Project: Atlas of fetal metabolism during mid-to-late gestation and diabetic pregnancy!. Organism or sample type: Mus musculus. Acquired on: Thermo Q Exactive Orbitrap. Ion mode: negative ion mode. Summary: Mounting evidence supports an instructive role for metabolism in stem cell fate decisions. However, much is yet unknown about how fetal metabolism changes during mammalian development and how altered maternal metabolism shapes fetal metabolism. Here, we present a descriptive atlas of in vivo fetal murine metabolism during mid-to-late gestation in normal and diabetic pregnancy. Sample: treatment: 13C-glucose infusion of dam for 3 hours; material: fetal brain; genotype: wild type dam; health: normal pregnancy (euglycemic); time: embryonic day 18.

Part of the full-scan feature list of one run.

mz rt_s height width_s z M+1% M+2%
236.171 240 1.9e4 210 - - -
89.027 243 2.1e5 16 - - -
115.002 243 1.1e5 175 - - -
338.034 243 1.0e5 29 - - -
328.042 243 8.8e4 36 - - -
92.056 243 7.7e4 16 - - -
166.040 243 7.2e4 25 - - -
278.068 243 4.6e4 45 - - -
90.003 243 3.3e4 26 - - -
355.013 243 3.1e4 35 - - -
148.059 243 2.4e4 26 - - -
425.010 243 1.9e4 23 - - -
137.025 243 1.8e4 48 - - -
173.116 243 1.5e4 35 - - -
177.090 243 1.4e4 147 - - -
289.138 243 1.4e4 32 - - -
425.117 247 1.6e5 26 1 22 -
87.007 247 1.5e5 39 1 13 18
296.097 247 1.4e5 36 - - -
182.970 247 9.9e4 136 - - -
412.101 247 8.6e4 23 - - -
182.937 247 8.0e4 19 - - -
265.042 247 6.2e4 33 - - -
164.094 247 5.6e4 29 - - -
115.019 247 5.2e4 29 - - -
93.033 247 4.2e4 16 - - -
220.145 247 3.8e4 100 - - -
235.080 247 3.8e4 32 - - -
165.995 247 3.5e4 35 - - -
427.132 247 3.2e4 13 - - -
341.077 247 3.2e4 23 - - -
305.034 247 2.3e4 13 - - -
80.010 247 2.0e4 131 - - -
434.138 247 1.9e4 20 - - -
157.060 247 1.8e4 160 - - -
89.000 250 1.9e5 23 - - -
193.060 250 1.4e5 26 - - -
217.033 250 1.4e5 33 - - -
135.064 250 1.3e5 42 - - -
433.070 250 1.1e5 29 - - -
188.050 250 9.1e4 33 - - -
404.128 250 9.0e4 26 - - -
224.020 250 8.8e4 39 - - -
410.154 250 5.4e4 26 - - -
92.009 250 4.6e4 23 - - -
192.996 250 4.0e4 26 - - -
267.058 250 3.5e4 20 - - -
133.029 250 2.8e4 33 - - -
290.027 250 2.6e4 32 - - -
440.094 250 2.4e4 16 - - -
89.029 253 9.2e4 45 - - -
413.164 253 5.6e4 29 - - -
454.146 253 4.4e4 33 - - -
291.994 253 3.5e4 36 - - -
481.190 253 2.7e4 33 - - -
211.006 253 2.5e4 16 - - -
219.040 253 2.3e4 26 - - -
333.091 253 2.2e4 13 - - -
230.112 253 2.0e4 32 - - -
288.984 256 1.3e5 33 - - -
90.017 256 1.3e5 29 - - -
92.040 256 1.3e5 13 - - -
223.037 256 1.2e5 33 - - -
435.086 256 7.2e4 29 - - -
270.973 256 6.8e4 36 - - -
90.036 256 6.4e4 20 - - -
145.012 256 5.7e4 45 - - -
192.065 256 5.2e4 33 - - -
320.089 256 5.0e4 33 - - -
201.055 256 4.4e4 29 - - -
182.929 256 3.8e4 61 - - -
272.016 256 3.0e4 58 - - -
149.054 256 3.0e4 23 - - -
281.033 256 2.8e4 33 - - -
190.059 256 2.4e4 17 - - -
269.977 256 2.4e4 26 - - -
390.112 256 2.3e4 13 - - -
297.150 256 1.9e4 89 - - -
225.086 256 1.6e4 106 - - -
92.042 260 1.9e5 17 - - -
279.037 260 9.3e4 29 - - -
94.048 260 9.3e4 32 - - -
157.011 260 8.0e4 23 - - -
174.038 260 6.5e4 39 - - -
287.987 260 3.9e4 26 - - -
110.034 260 3.1e4 51 - - -
242.101 260 3.0e4 130 - - -
191.061 260 2.8e4 23 - - -
343.060 260 2.6e4 58 - - -
188.059 260 2.5e4 13 - - -
265.117 260 2.1e4 26 - - -
197.003 260 2.0e4 16 - - -
281.052 260 1.8e4 20 - - -
374.154 263 8.1e4 16 - - -
398.084 263 6.5e4 20 - - -
89.008 263 6.4e4 10 - - -
298.021 263 5.8e4 26 - - -
90.029 263 5.1e4 23 - - -
123.944 263 4.8e4 26 - - -
174.075 263 4.2e4 32 - - -
93.045 263 4.2e4 26 - - -
231.096 263 4.2e4 36 - - -
346.116 263 4.1e4 29 - - -
158.080 263 3.9e4 41 - - -
159.075 263 3.0e4 26 - - -
142.085 263 2.4e4 86 - - -
166.064 263 2.4e4 271 - - -
217.050 263 2.1e4 29 - - -
235.037 263 2.0e4 20 - - -
324.072 263 1.9e4 23 - - -
173.955 263 1.8e4 35 - - -
117.035 263 1.7e4 35 - - -
262.143 263 1.3e4 64 - - -
169.015 266 1.7e5 26 - - -
226.081 266 1.1e5 32 - - -
325.965 266 4.5e4 19 - - -
304.050 266 3.8e4 23 - - -
342.011 266 3.3e4 23 - - -
451.143 266 3.1e4 20 - - -
363.087 266 3.0e4 23 - - -
166.044 266 2.5e4 23 - - -
239.063 266 2.0e4 26 - - -
189.074 266 1.8e4 29 - - -
374.118 266 1.6e4 19 - - -
236.058 266 1.6e4 29 - - -
155.044 266 1.4e4 16 - - -
221.010 270 1.4e5 39 1 23 17
322.112 270 1.4e5 35 1 14 -
372.102 270 9.5e4 23 1 20 -
131.082 270 5.1e4 38 - - -
196.071 270 4.9e4 35 - - -
324.164 270 3.9e4 19 - - -
184.931 270 3.9e4 253 - - -
173.982 270 3.6e4 26 - - -
144.043 270 3.6e4 29 - - -
370.089 270 2.5e4 22 - - -
151.038 270 2.1e4 86 - - -
418.162 270 2.0e4 22 - - -
146.059 270 1.7e4 35 - - -
308.071 273 1.2e5 19 - - -
130.090 273 8.8e4 38 - - -
411.124 273 7.4e4 35 - - -
130.089 273 5.8e4 41 - - -
267.081 273 5.7e4 19 - - -
281.096 273 4.1e4 13 - - -
130.075 273 4.1e4 16 - - -
253.084 273 3.4e4 248 - - -
130.093 273 3.1e4 32 - - -
236.978 273 3.1e4 13 - - -
152.020 273 2.9e4 26 - - -
129.998 273 1.4e4 73 - - -
136.005 273 1.3e4 25 - - -
130.101 276 1.4e5 32 - - -
146.964 276 1.1e5 16 - - -
235.951 276 1.1e5 19 - - -
236.003 276 1.1e5 31 - - -
182.970 276 9.8e4 168 - - -
280.076 276 7.5e4 19 - - -
270.100 276 7.0e4 29 - - -
273.074 276 4.6e4 19 - - -
386.117 276 4.5e4 35 - - -
179.064 276 2.8e4 31 - - -
339.120 276 2.7e4 32 - - -
248.077 276 2.4e4 73 - - -
253.029 276 2.3e4 34 - - -
261.147 276 2.3e4 298 - - -
128.049 276 2.3e4 19 - - -
286.088 276 1.8e4 22 - - -
264.072 276 1.7e4 13 - - -
160.023 276 1.4e4 99 - - -
160.096 279 1.6e5 32 - - -
202.106 279 1.2e5 35 - - -
158.116 279 1.0e5 35 1 15 24
301.998 279 6.1e4 35 - - -
348.088 279 5.5e4 32 - - -
130.095 279 4.1e4 22 - - -
182.047 279 4.1e4 28 - - -
150.015 279 3.5e4 28 - - -
130.065 279 2.4e4 26 - - -
361.147 279 2.2e4 169 - - -
142.994 279 2.1e4 28 - - -
132.047 279 2.0e4 31 - - -
160.947 279 1.7e4 26 - - -
282.278 279 1.6e4 76 - - -
104.016 279 1.6e4 13 - - -
127.013 279 1.2e4 25 - - -
176.054 282 1.4e5 35 1 16 -
130.080 282 1.0e5 32 - - -
148.048 282 6.5e4 25 - - -
144.973 282 6.1e4 76 - - -
131.043 282 6.1e4 35 - - -
130.099 282 5.6e4 19 - - -
130.092 282 3.3e4 35 - - -
308.078 282 3.1e4 38 - - -
184.096 282 2.4e4 38 - - -
166.045 282 2.4e4 63 - - -
444.195 282 2.2e4 25 - - -
204.113 282 2.1e4 28 - - -
132.092 282 2.0e4 38 - - -
328.152 282 1.3e4 29 - - -
155.007 285 2.1e5 25 - - -
280.084 285 1.2e5 28 - - -
182.937 285 1.1e5 25 - - -
264.107 285 8.9e4 35 1 18 23
189.086 285 6.7e4 28 - - -
392.110 285 6.1e4 16 - - -
156.011 285 4.8e4 31 - - -
250.066 285 4.5e4 22 - - -
233.019 285 3.1e4 13 - - -
185.091 285 2.5e4 35 - - -
447.206 285 2.5e4 35 - - -
211.107 285 2.2e4 50 - - -
201.111 285 1.6e4 22 - - -
185.116 285 1.5e4 31 - - -
223.106 285 1.4e4 28 - - -
144.965 285 1.3e4 69 - - -
143.010 285 1.3e4 73 - - -
253.048 288 1.6e5 31 - - -
322.006 288 1.5e5 22 - - -
188.034 288 1.3e5 19 - - -
130.070 288 9.8e4 25 - - -
182.953 288 9.3e4 89 - - -
342.120 288 7.5e4 19 - - -
130.103 288 7.1e4 41 - - -
244.029 288 6.7e4 16 - - -
148.035 288 6.0e4 22 - - -
198.052 288 6.0e4 25 - - -
127.049 288 5.3e4 25 - - -
232.024 288 4.9e4 19 - - -
148.062 288 4.4e4 22 - - -
390.112 288 3.5e4 16 - - -
359.129 288 3.2e4 19 - - -
418.180 288 2.6e4 51 - - -
390.131 288 2.5e4 31 - - -
215.102 288 2.5e4 22 - - -
266.061 288 2.0e4 19 - - -
296.071 288 1.8e4 19 - - -
80.010 288 1.6e4 79 - - -
169.060 288 1.3e4 16 - - -
126.018 292 2.0e5 25 - - -
319.074 292 7.2e4 16 - - -
148.022 292 6.4e4 19 - - -
100.038 292 5.9e4 31 - - -
337.085 292 3.9e4 28 - - -
168.026 292 3.7e4 25 - - -
283.131 292 3.4e4 28 - - -
265.121 292 3.3e4 13 - - -
149.041 292 3.0e4 12 - - -
388.133 292 2.6e4 22 - - -
139.013 292 2.5e4 28 - - -
297.092 292 2.4e4 13 - - -
137.022 292 2.3e4 66 - - -
147.041 292 2.3e4 16 - - -
322.057 292 2.2e4 19 - - -
317.076 292 2.0e4 31 - - -
234.096 292 2.0e4 22 - - -
325.111 292 2.0e4 28 - - -
384.149 292 1.9e4 19 - - -
134.080 292 1.8e4 19 - - -
138.985 292 1.5e4 63 - - -
185.055 292 1.4e4 54 - - -
74.023 295 1.4e5 25 - - -
210.042 295 7.7e4 31 - - -
104.033 295 4.9e4 25 - - -
182.010 295 3.9e4 22 - - -
293.096 295 3.8e4 16 - - -
194.904 295 3.3e4 19 - - -
126.903 295 2.8e4 22 - - -
199.070 295 2.4e4 44 - - -
220.026 295 1.9e4 16 - - -
84.043 295 1.7e4 16 - - -
339.084 295 1.6e4 12 - - -
153.028 295 1.5e4 19 - - -
143.044 295 1.5e4 22 - - -
289.053 295 1.5e4 25 - - -
120.036 295 1.4e4 19 - - -
132.965 295 1.2e4 19 - - -
192.031 298 1.8e5 47 - - -
176.000 298 6.0e4 22 - - -
320.008 298 5.2e4 28 - - -
146.063 298 4.8e4 25 - - -
216.097 298 4.2e4 25 - - -
374.112 298 4.1e4 19 - - -
406.195 298 4.0e4 16 - - -
134.026 298 3.4e4 22 - - -
209.022 298 3.3e4 25 - - -
357.131 298 3.3e4 22 - - -
320.060 298 3.1e4 28 - - -
266.087 298 2.3e4 19 - - -
342.141 298 2.2e4 19 - - -
82.028 298 2.0e4 38 - - -
168.039 298 2.0e4 22 - - -
213.184 298 1.7e4 38 - - -
177.038 298 1.5e4 38 - - -
125.004 301 5.0e4 19 - - -
241.036 301 4.9e4 31 - - -
203.110 301 4.7e4 34 - - -
524.247 301 4.4e4 19 - - -
206.075 301 2.9e4 22 - - -
219.096 301 2.5e4 28 - - -
372.114 301 2.2e4 12 - - -
174.015 301 2.2e4 16 - - -
166.059 301 2.1e4 92 - - -
146.971 301 2.1e4 22 - - -
415.072 301 2.0e4 28 - - -
287.122 301 1.9e4 28 - - -
367.115 301 1.9e4 44 - - -
185.020 301 1.8e4 16 - - -
329.121 301 1.5e4 31 - - -
429.151 304 1.5e5 22 1 23 -
230.101 304 1.0e5 22 - - -
218.101 304 8.0e4 19 - - -
407.169 304 7.8e4 19 - - -
336.076 304 7.3e4 25 - - -
351.061 304 5.1e4 16 - - -
299.005 304 4.4e4 19 - - -
404.164 304 3.9e4 41 - - -
377.045 304 3.6e4 19 - - -
125.989 304 3.6e4 19 - - -
315.036 304 3.4e4 16 - - -
142.064 304 2.8e4 25 - - -
350.106 304 2.6e4 25 - - -
451.132 304 2.4e4 22 - - -
329.063 304 2.4e4 13 - - -
189.010 304 1.6e4 16 - - -
221.116 304 1.6e4 73 - - -
445.124 304 1.5e4 13 - - -
256.092 304 1.5e4 19 - - -
169.121 304 1.4e4 34 - - -
155.044 307 2.1e5 22 - - -
298.954 307 8.3e4 22 - - -
225.053 307 7.5e4 47 - - -
122.974 307 6.8e4 79 - - -
259.128 307 6.7e4 34 - - -
315.000 307 6.1e4 28 - - -
180.031 307 5.8e4 19 - - -
116.048 307 5.4e4 25 - - -
203.048 307 4.9e4 22 - - -
203.088 307 4.4e4 28 - - -
124.974 307 4.4e4 25 - - -
140.984 307 3.9e4 85 - - -
340.128 307 3.6e4 19 - - -
436.149 307 3.5e4 34 - - -
203.070 307 3.3e4 22 - - -
204.078 307 3.0e4 25 - - -
640.237 307 2.2e4 22 - - -
242.041 307 2.1e4 19 - - -
141.065 307 2.0e4 13 - - -
625.252 307 1.7e4 13 - - -
389.082 307 1.7e4 13 - - -
287.063 307 1.4e4 16 - - -
243.144 307 1.4e4 22 - - -
137.033 310 2.2e5 25 - - -
99.007 310 1.4e5 19 - - -
338.070 310 8.2e4 19 - - -
154.049 310 6.2e4 31 - - -
265.055 310 5.9e4 31 - - -
264.086 310 5.4e4 28 - - -
373.000 310 5.3e4 25 - - -
154.945 310 3.8e4 76 - - -
425.106 310 3.7e4 22 - - -
173.956 310 3.6e4 79 - - -
199.005 310 2.4e4 25 - - -
94.969 310 2.0e4 143 - - -
346.078 310 1.8e4 16 - - -
457.152 310 1.7e4 19 - - -
348.094 310 1.4e4 12 - - -
380.986 310 1.3e4 22 - - -
109.039 310 1.1e4 38 - - -
317.015 314 1.1e5 25 - - -
389.046 314 6.9e4 25 - - -
221.017 314 6.1e4 28 - - -
392.123 314 3.6e4 34 - - -
187.059 314 2.4e4 203 - - -
193.034 314 2.0e4 47 - - -
174.952 314 1.9e4 44 - - -
390.077 314 1.8e4 22 - - -
144.109 314 1.3e4 47 - - -
137.025 314 1.3e4 48 - - -
391.062 317 1.8e5 29 1 12 -
410.122 317 5.7e4 25 - - -
121.049 317 5.7e4 25 - - -
293.112 317 3.7e4 31 - - -
210.078 317 3.2e4 251 - - -
129.021 317 3.0e4 60 - - -
381.064 317 2.4e4 22 - - -
303.009 317 2.3e4 25 - - -
186.963 317 1.8e4 44 - - -
233.039 317 1.7e4 16 - - -
122.023 317 1.3e4 63 - - -
126.054 317 1.1e4 22 - - -
331.026 317 1.1e4 19 - - -
190.990 320 1.0e5 38 - - -
191.048 320 8.1e4 57 - - -
129.001 320 6.1e4 48 - - -
402.104 320 6.0e4 32 - - -
129.024 320 1.8e4 32 - - -
417.088 320 1.6e4 12 - - -
100.002 320 1.1e4 29 - - -
372.968 323 2.1e5 60 1 15 6
